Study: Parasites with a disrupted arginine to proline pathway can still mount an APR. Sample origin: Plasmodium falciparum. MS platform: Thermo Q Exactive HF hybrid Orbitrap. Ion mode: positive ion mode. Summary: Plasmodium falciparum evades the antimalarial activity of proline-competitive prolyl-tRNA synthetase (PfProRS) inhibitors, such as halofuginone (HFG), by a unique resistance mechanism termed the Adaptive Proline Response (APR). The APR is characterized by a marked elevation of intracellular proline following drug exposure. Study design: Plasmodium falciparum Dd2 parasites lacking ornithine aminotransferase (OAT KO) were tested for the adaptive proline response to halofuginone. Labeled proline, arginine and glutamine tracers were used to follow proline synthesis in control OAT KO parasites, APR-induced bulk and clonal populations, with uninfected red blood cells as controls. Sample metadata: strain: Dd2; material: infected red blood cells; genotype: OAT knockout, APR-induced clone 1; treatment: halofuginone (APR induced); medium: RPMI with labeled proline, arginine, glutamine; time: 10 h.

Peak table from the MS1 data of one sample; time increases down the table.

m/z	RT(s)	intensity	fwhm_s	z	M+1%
169.170	51	6.8e5	2	-	-
141.000	51	4.1e5	2	-	-
128.144	52	2.4e6	1	-	-
195.088	52	1.3e6	3	-	-
198.185	53	3.8e6	8	-	-
128.144	53	2.3e6	3	-	-
100.076	53	2.9e6	3	-	-
158.027	53	9.0e5	2	-	-
195.088	54	1.5e6	2	-	-
186.222	55	1.1e6	2	-	-
125.090	55	7.4e5	2	-	-
118.065	55	3.9e5	1	-	-
195.088	56	1.5e6	2	-	-
145.170	57	1.3e6	2	-	-
118.123	57	1.1e6	2	-	-
103.131	57	1.6e6	2	1	3
118.065	57	4.5e5	2	-	-
145.170	59	1.3e6	1	-	-
128.144	59	2.0e6	2	-	-
195.088	59	1.6e6	3	-	-
100.112	59	1.4e6	2	-	-
118.123	59	1.0e6	2	-	-
169.170	59	5.4e5	9	-	-
100.076	60	2.7e6	2	-	-
146.154	60	4.4e5	2	-	-
103.131	60	1.6e6	2	-	-
118.123	60	9.2e5	1	-	-
195.088	61	1.5e6	4	-	-
186.222	61	1.1e6	4	-	-
173.201	61	7.2e5	2	-	-
199.189	61	4.2e5	2	-	-
158.027	62	8.2e5	2	-	-
118.123	62	9.0e5	2	-	-
118.065	62	4.4e5	7	-	-
146.154	62	4.2e5	22	-	-
158.027	63	8.2e5	2	-	-
100.076	63	2.8e6	5	-	-
198.185	63	3.9e6	3	-	-
196.170	63	3.0e6	12	1	14
202.236	63	6.1e5	4	-	-
153.077	63	4.3e5	2	-	-
125.090	64	9.3e5	3	-	-
216.085	64	4.8e5	2	-	-
250.988	64	6.4e5	2	-	-
158.027	65	1.0e6	2	-	-
141.000	65	3.8e5	5	-	-
198.185	66	3.7e6	1	-	-
171.186	66	1.7e6	3	-	-
145.170	66	1.0e6	1	-	-
186.222	66	9.8e5	2	-	-
118.123	66	8.3e5	3	-	-
173.201	66	6.2e5	1	-	-
153.077	66	4.5e5	2	-	-
195.088	66	1.6e6	2	-	-
128.144	66	1.8e6	1	-	-
202.236	66	4.6e5	2	-	-
118.065	66	4.5e5	5	-	-
198.185	67	3.7e6	3	-	-
173.201	67	6.0e5	4	-	-
272.969	67	7.4e5	6	1	3
250.988	68	2.4e6	4	1	3
128.144	68	1.8e6	2	-	-
145.170	68	1.0e6	2	-	-
269.034	68	7.5e5	7	1	4
341.103	68	5.7e5	6	1	8
324.076	68	4.8e5	6	-	-
202.236	68	6.1e5	2	-	-
195.088	69	1.8e6	5	-	-
75.100	69	8.6e5	1	-	-
153.077	69	5.0e5	3	-	-
169.170	69	4.5e5	1	-	-
198.185	70	3.6e6	3	-	-
100.076	71	2.7e6	6	-	-
186.222	71	1.0e6	5	-	-
118.066	71	4.4e5	4	-	-
169.170	72	4.6e5	3	-	-
356.066	72	5.4e5	10	-	-
355.063	73	2.5e6	11	-	-
173.201	73	5.3e5	5	-	-
118.123	74	5.6e5	11	-	-
145.170	74	7.7e5	2	-	-
128.143	75	1.6e6	1	-	-
202.236	75	5.3e5	3	-	-
171.186	75	1.7e6	16	-	-
250.987	75	1.5e6	2	-	-
169.170	75	4.3e5	2	-	-
153.077	75	5.2e5	5	-	-
145.170	76	7.3e5	3	-	-
186.222	76	9.9e5	5	-	-
173.201	77	5.2e5	13	-	-
169.170	77	4.2e5	2	-	-
100.076	78	3.0e6	8	-	-
158.027	79	1.0e6	3	-	-
145.170	79	5.9e5	11	-	-
141.000	79	4.1e5	7	-	-
250.988	79	1.5e6	4	-	-
153.077	79	5.7e5	1	-	-
202.236	79	4.8e5	3	-	-
169.170	79	4.0e5	4	-	-
202.236	80	4.4e5	14	-	-
153.077	81	6.1e5	3	-	-
158.027	82	9.8e5	1	-	-
103.131	83	6.9e5	2	-	-
153.077	83	6.2e5	2	-	-
196.170	83	3.2e6	10	-	-
128.144	83	1.4e6	2	-	-
250.988	83	1.3e6	6	-	-
100.076	84	3.0e6	3	-	-
265.003	84	2.4e6	3	1	3
158.027	84	9.1e5	2	-	-
158.027	85	9.6e5	2	-	-
100.076	86	3.0e6	3	-	-
100.112	86	6.4e5	6	-	-
103.131	86	6.0e5	8	-	-
195.088	87	2.1e6	17	-	-
158.027	88	1.1e6	3	-	-
158.027	89	9.7e5	3	-	-
100.076	89	3.1e6	1	-	-
118.065	89	4.8e5	15	-	-
199.189	89	5.5e5	1	-	-
153.077	90	6.8e5	7	1	8
74.096	90	3.9e6	1	-	-
186.222	90	1.1e6	23	-	-
250.988	91	1.3e6	6	-	-
141.000	91	3.8e5	7	-	-
195.088	92	2.2e6	8	-	-
100.076	92	3.2e6	3	-	-
196.170	93	3.4e6	16	-	-
158.027	93	9.5e5	3	-	-
103.131	93	3.8e5	3	-	-
125.090	94	1.6e6	3	-	-
100.076	94	2.8e6	2	-	-
118.065	94	4.2e5	2	-	-
158.027	95	9.0e5	2	-	-
198.185	95	3.9e6	4	-	-
74.096	96	2.1e6	1	-	-
102.128	97	4.0e6	2	-	-
158.027	98	8.5e5	7	-	-
684.202	99	9.4e5	4	1	60
758.220	99	4.6e5	4	1	58
171.186	99	4.0e5	10	-	-
198.185	99	3.4e6	2	-	-
610.183	100	1.4e6	3	1	52
662.572	100	8.1e5	3	1	48
640.588	100	7.0e5	3	1	43
198.185	101	3.2e6	2	-	-
100.076	101	2.3e6	2	-	-
686.570	101	8.2e5	4	1	48
367.335	101	4.9e5	14	1	35
636.556	101	2.7e6	4	1	45
638.571	101	2.5e6	3	1	45
634.540	101	1.9e6	4	1	44
660.556	101	1.9e6	3	1	41
339.289	101	1.8e6	4	1	24
658.540	101	1.1e6	4	1	44
536.165	101	9.7e5	4	1	38
663.453	101	9.5e5	3	1	45
612.555	101	8.8e5	3	1	44
610.540	101	7.5e5	4	1	47
313.273	101	7.3e5	7	1	22
632.524	101	6.4e5	4	1	41
684.555	101	5.3e5	4	1	42
337.273	101	4.7e5	4	-	-
341.304	101	4.0e5	5	1	24
186.222	101	9.0e5	3	-	-
149.023	101	5.8e5	1	-	-
198.185	103	3.4e6	2	-	-
149.023	103	2.0e6	1	-	-
172.115	103	6.1e5	1	-	-
447.346	103	7.1e5	5	-	-
70.810	103	5.5e5	5	-	-
195.088	104	1.0e6	2	-	-
72.703	104	5.3e5	4	-	-
198.185	104	3.5e6	2	-	-
186.222	104	8.5e5	2	-	-
72.702	104	7.1e5	4	-	-
518.369	104	1.9e6	5	1	29
149.023	105	2.1e6	2	-	-
171.138	105	8.7e5	2	-	-
409.183	105	6.2e5	5	-	-
363.252	105	5.2e5	5	1	22
149.023	105	2.2e6	2	-	-
383.330	106	1.4e6	8	1	28
171.138	106	9.8e5	4	1	11
526.411	106	5.1e5	6	1	32
403.305	106	3.8e5	4	1	22
431.351	106	4.1e5	4	1	33
163.075	107	3.0e6	1	-	-
528.426	107	1.8e6	6	1	32
172.115	107	1.6e6	6	-	-
502.410	107	1.4e6	6	1	29
530.442	107	8.5e5	6	1	32
425.304	107	5.8e5	3	1	34
251.047	107	5.7e5	4	1	14
279.159	107	5.5e5	5	-	-
329.153	107	4.9e5	4	1	29
163.075	108	3.7e6	2	1	11
343.153	108	1.3e6	4	1	20
116.053	108	5.0e5	5	-	-
713.654	108	4.0e5	5	1	52
